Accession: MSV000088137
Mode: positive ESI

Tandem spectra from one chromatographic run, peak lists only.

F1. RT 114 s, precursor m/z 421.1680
	picco 421.168: 100.0
	picco 167.071: 15.7
	picco 139.039: 8.2
	picco 182.082: 5.9
	picco 367.279: 5.6
	picco 59.941: 5.4
	picco 86.096: 5.2
	picco 143.128: 4.9
	picco 86.896: 4.7
	picco 66.881: 4.6
	picco 71.061: 4.6
	picco 136.005: 4.5
	picco 71.930: 4.4

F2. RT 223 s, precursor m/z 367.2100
	picco 367.209: 100.0
	picco 107.086: 12.1
	picco 99.044: 11.5
	picco 101.060: 10.8
	picco 85.065: 9.0
	picco 161.096: 6.9
	picco 90.977: 6.8
	picco 91.889: 6.7
	picco 81.070: 6.3
	picco 97.065: 6.2
	picco 83.086: 5.9
	picco 71.050: 5.9
	picco 173.096: 5.8
	picco 151.112: 5.7
	picco 125.060: 5.7
	picco 95.086: 5.6
	picco 121.101: 5.5
	picco 69.070: 5.2

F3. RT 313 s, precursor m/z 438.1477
	picco 438.148: 100.0
	picco 395.093: 6.8
	picco 90.977: 6.4
	picco 180.990: 6.1
	picco 69.070: 5.7
	picco 93.070: 4.5
	picco 81.070: 4.3
	picco 95.086: 4.1
	picco 83.086: 3.8
	picco 139.112: 3.5
	picco 211.791: 3.1
	picco 418.941: 3.0
	picco 183.084: 3.0
	picco 231.103: 2.9
	picco 126.945: 2.8
	picco 91.889: 2.7
	picco 76.910: 2.6
	picco 116.887: 2.5

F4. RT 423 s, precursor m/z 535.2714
	picco 535.272: 100.0
	picco 435.255: 11.4
	picco 507.278: 8.1
	picco 97.065: 6.0
	picco 95.086: 5.3
	picco 69.070: 4.3
	picco 63.022: 4.2
	picco 63.931: 3.5
	picco 50.073: 3.2
	picco 55.965: 3.1
	picco 53.938: 3.0

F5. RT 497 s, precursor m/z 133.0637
	picco 89.002: 100.0
	picco 98.007: 35.3
	picco 117.960: 33.1
	picco 90.001: 18.0
	picco 133.064: 15.6
	picco 99.006: 7.4
	picco 86.096: 7.2
	picco 88.004: 5.8
	picco 119.957: 5.6
	picco 118.967: 5.3
	picco 123.965: 4.4
	picco 100.014: 3.8
	picco 64.928: 3.7
	picco 101.012: 3.6
	picco 79.997: 3.2
	picco 91.001: 3.1

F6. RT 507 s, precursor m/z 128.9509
	picco 87.004: 100.0
	picco 113.964: 73.4
	picco 77.999: 23.3
	picco 86.006: 7.1
	picco 111.968: 5.3
	picco 96.009: 4.6
	picco 84.044: 3.2
